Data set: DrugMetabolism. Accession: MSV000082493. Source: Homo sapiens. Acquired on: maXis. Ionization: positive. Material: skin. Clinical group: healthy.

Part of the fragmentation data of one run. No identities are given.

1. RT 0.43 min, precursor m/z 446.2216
m/e, intensity (%)
86.0908, 22
132.0980, 100
133.1094, 4
149.0562, 10

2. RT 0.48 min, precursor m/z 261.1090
m/e, intensity (%)
109.0138, 7
115.0335, 10
120.9630, 7
129.0237, 9
158.9713, 7
163.0285, 7
170.0175, 7
176.1245, 12
182.1147, 8
185.1046, 9
187.1169, 11
190.0148, 13
194.0566, 12
198.0759, 14
208.9695, 6
222.0315, 9
225.0875, 6
242.1483, 7
246.1347, 7
249.0181, 8
259.1162, 7
261.1094, 100

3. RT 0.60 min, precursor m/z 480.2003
m/e, intensity (%)
120.0781, 47
121.0834, 14
127.0409, 5
142.0335, 5
145.0517, 6
149.0369, 6
157.0490, 10
166.0829, 100
167.0912, 6
168.0972, 5
231.0144, 5
246.9919, 8
261.0973, 4
264.9471, 8
267.1533, 4
269.9597, 4
328.9365, 4
336.1581, 5
337.0592, 5
337.1100, 4
369.8899, 5
411.9579, 6

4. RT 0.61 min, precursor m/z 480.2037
m/e, intensity (%)
120.0793, 15
166.0837, 100
167.0852, 12
239.0576, 3
337.0991, 5
384.0311, 3
427.8968, 3

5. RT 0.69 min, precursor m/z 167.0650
m/e, intensity (%)
103.0502, 7
120.0269, 3
120.0771, 100
121.0808, 6
124.0056, 4
125.0914, 4
131.0457, 14
136.9995, 3
138.0587, 3
142.9744, 3
152.0386, 3
164.0359, 3
167.0651, 6

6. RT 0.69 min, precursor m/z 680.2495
m/e, intensity (%)
129.0470, 4
256.8902, 4
328.0095, 4
337.1032, 52
338.1040, 9
365.0610, 4
365.1352, 100
366.1391, 25
367.1435, 4
368.3220, 3
400.1394, 3
424.1094, 4
439.5121, 4
442.3465, 3
454.8588, 3
454.9281, 5
487.0282, 3
522.8663, 3
554.7755, 3
582.9439, 4
590.2803, 3
607.1141, 5

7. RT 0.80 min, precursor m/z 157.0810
m/e, intensity (%)
99.0373, 8
99.0491, 7
110.0641, 14
111.0366, 5
133.9761, 7
139.0671, 7
157.0824, 100

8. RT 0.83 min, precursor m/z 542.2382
m/e, intensity (%)
228.1228, 21
229.1158, 4
273.0951, 4
336.8720, 4
337.1054, 100
338.1101, 21
349.0759, 5
371.0000, 3
373.1516, 3
383.0840, 4
404.9073, 3
451.0579, 3
469.0524, 3

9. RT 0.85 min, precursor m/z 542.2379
m/e, intensity (%)
228.1184, 11
337.1060, 100
338.1088, 22

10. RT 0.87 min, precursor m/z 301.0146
m/e, intensity (%)
89.0109, 3
169.0457, 5
185.0834, 6
186.0859, 6
187.0875, 8
204.0316, 4
218.0023, 3
221.0578, 100
222.0588, 17
223.0551, 16
255.1029, 4
256.0831, 6
281.1398, 5
301.0174, 17

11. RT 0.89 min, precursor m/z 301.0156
m/e, intensity (%)
142.9434, 7
185.0786, 13
186.0886, 24
187.0895, 7
203.9851, 3
221.0580, 100
222.0627, 15
223.0528, 32
224.0626, 4
278.2705, 5
299.1166, 3

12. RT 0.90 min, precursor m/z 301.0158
m/e, intensity (%)
85.0959, 3
110.0643, 3
157.0790, 7
160.9394, 3
185.0767, 16
186.0895, 18
187.0810, 4
202.1093, 7
204.0251, 4
219.0461, 3
221.0586, 100
222.0562, 9
223.0536, 24
228.9975, 4
236.0878, 4
301.0167, 37

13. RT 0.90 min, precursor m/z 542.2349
m/e, intensity (%)
228.1200, 14
337.1050, 100
338.1082, 16

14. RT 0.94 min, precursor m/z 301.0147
m/e, intensity (%)
157.0906, 4
185.0792, 8
186.0891, 23
198.1110, 3
221.0570, 100
222.0644, 21
223.0551, 23
301.0179, 15

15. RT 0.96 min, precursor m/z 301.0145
m/e, intensity (%)
116.0749, 4
157.0830, 7
185.0822, 11
186.0903, 12
187.0902, 5
204.0313, 7
219.0358, 4
221.0140, 4
221.0592, 100
222.0611, 11
223.0564, 11
223.0797, 6
301.0165, 19

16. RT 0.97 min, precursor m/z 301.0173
m/e, intensity (%)
157.0816, 5
185.0836, 7
186.0883, 21
204.0288, 5
221.0569, 100
222.0616, 13
223.0542, 23
224.0627, 3
301.0201, 9

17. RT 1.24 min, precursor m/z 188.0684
m/e, intensity (%)
81.0646, 9
102.9298, 8
107.0810, 8
109.0606, 9
118.9382, 16
127.0718, 7
127.0905, 16
128.9453, 9
139.0790, 8
144.0778, 8
146.0608, 36
147.0419, 8
151.0591, 12
153.0287, 9
153.9496, 6
155.9885, 9
159.9456, 9
163.9629, 7
170.0627, 17
171.0675, 8
182.9762, 8
188.0672, 100

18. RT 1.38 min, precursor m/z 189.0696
m/e, intensity (%)
117.8837, 10
118.0645, 11
135.0796, 4
144.0740, 20
146.0589, 100
147.0555, 7
164.9827, 4
165.0414, 8
167.0400, 8
170.0765, 6
176.0293, 6
183.0159, 6

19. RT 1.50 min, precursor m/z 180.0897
m/e, intensity (%)
118.0406, 8
125.0940, 13
143.0861, 5
143.1102, 6
144.1087, 5
145.1651, 6
148.9619, 6
157.9693, 4
162.0776, 19
171.0851, 100
180.0907, 46

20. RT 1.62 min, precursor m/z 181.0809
m/e, intensity (%)
81.0658, 14
81.9749, 8
113.9544, 17
125.0522, 12
137.0184, 8
141.9540, 38
159.9644, 54
161.0753, 16
181.0806, 100

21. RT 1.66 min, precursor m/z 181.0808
m/e, intensity (%)
89.9342, 4
90.9404, 9
99.9419, 5
131.9697, 5
135.0706, 5
141.9527, 5
152.0657, 5
157.0513, 5
163.0737, 5
165.0883, 14
169.0443, 5
181.0822, 100

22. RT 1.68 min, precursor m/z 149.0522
m/e, intensity (%)
105.0286, 100
131.9990, 20
137.0524, 22

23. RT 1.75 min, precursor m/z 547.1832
m/e, intensity (%)
173.0107, 5
225.1086, 4
232.0927, 4
233.0751, 16
234.0606, 5
267.0474, 3
331.0510, 5
337.1036, 100
338.1066, 20
364.8794, 3
366.8940, 3
369.9397, 3
371.0282, 4
380.9772, 4
408.9371, 3
416.8707, 3
417.9892, 5
453.1527, 4
456.2531, 5
485.1003, 4
492.0055, 4
506.8055, 6

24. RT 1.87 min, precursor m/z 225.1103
m/e, intensity (%)
105.0309, 7
109.0629, 10
136.9219, 9
137.0514, 6
167.1048, 7
185.9680, 7
191.9124, 12
196.9374, 5
198.0444, 10
199.0261, 10
207.0840, 7
208.9031, 12
213.9761, 6
215.0517, 9
218.9295, 7
225.1087, 100

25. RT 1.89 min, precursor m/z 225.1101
m/e, intensity (%)
105.0305, 11
122.0093, 8
123.0742, 5
131.0849, 9
139.0716, 7
139.1084, 11
148.0507, 6
149.0472, 6
159.9676, 5
192.0556, 5
192.0908, 8
195.9581, 8
225.1069, 100

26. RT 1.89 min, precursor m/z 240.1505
m/e, intensity (%)
89.0303, 16
89.0537, 55
90.0573, 9
112.0447, 10
123.0154, 11
133.0830, 100
136.1085, 11
151.0912, 9
163.0385, 12
163.0731, 50
164.0753, 20
167.0595, 8
176.9976, 8
177.0945, 8
178.1179, 16
179.1006, 9
195.1186, 12
195.1662, 14
197.0805, 19
222.0652, 10
225.0001, 9

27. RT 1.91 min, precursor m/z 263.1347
m/e, intensity (%)
93.0500, 11
142.9334, 11
143.0692, 11
167.0674, 10
172.0650, 9
176.0993, 7
182.0542, 8
193.0006, 12
202.0898, 8
207.1035, 10
209.1540, 11
209.9811, 7
227.1610, 8
247.0446, 11
261.1284, 100
263.1363, 26

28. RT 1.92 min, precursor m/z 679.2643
m/e, intensity (%)
144.1057, 4
163.0613, 3
184.9835, 5
239.1023, 8
250.9623, 7
269.0651, 4
326.9749, 4
337.1036, 44
338.1095, 16
365.1383, 100
365.1835, 9
366.1438, 18
378.1336, 4
406.9997, 3
420.0610, 4
421.9746, 4
426.0422, 5
430.9869, 4
440.0329, 4
499.1061, 5
505.1058, 4
605.2462, 4

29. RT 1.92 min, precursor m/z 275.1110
m/e, intensity (%)
105.0285, 7
120.0377, 6
139.0350, 8
182.1252, 10
211.9338, 7
227.0174, 12
243.1389, 9
246.9794, 7
251.9378, 11
275.1105, 100

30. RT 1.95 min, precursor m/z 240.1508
m/e, intensity (%)
87.0385, 5
89.0541, 100
90.0581, 4
109.0563, 5
133.0831, 98
134.0886, 4
151.0980, 9
153.0467, 4
155.0705, 4
163.0722, 32
167.0652, 6
173.0056, 5
177.1099, 18
181.0456, 7
192.0806, 6
193.0461, 5
195.1270, 9
195.1601, 5
221.0811, 5
223.1293, 5
230.9884, 6
238.1773, 5
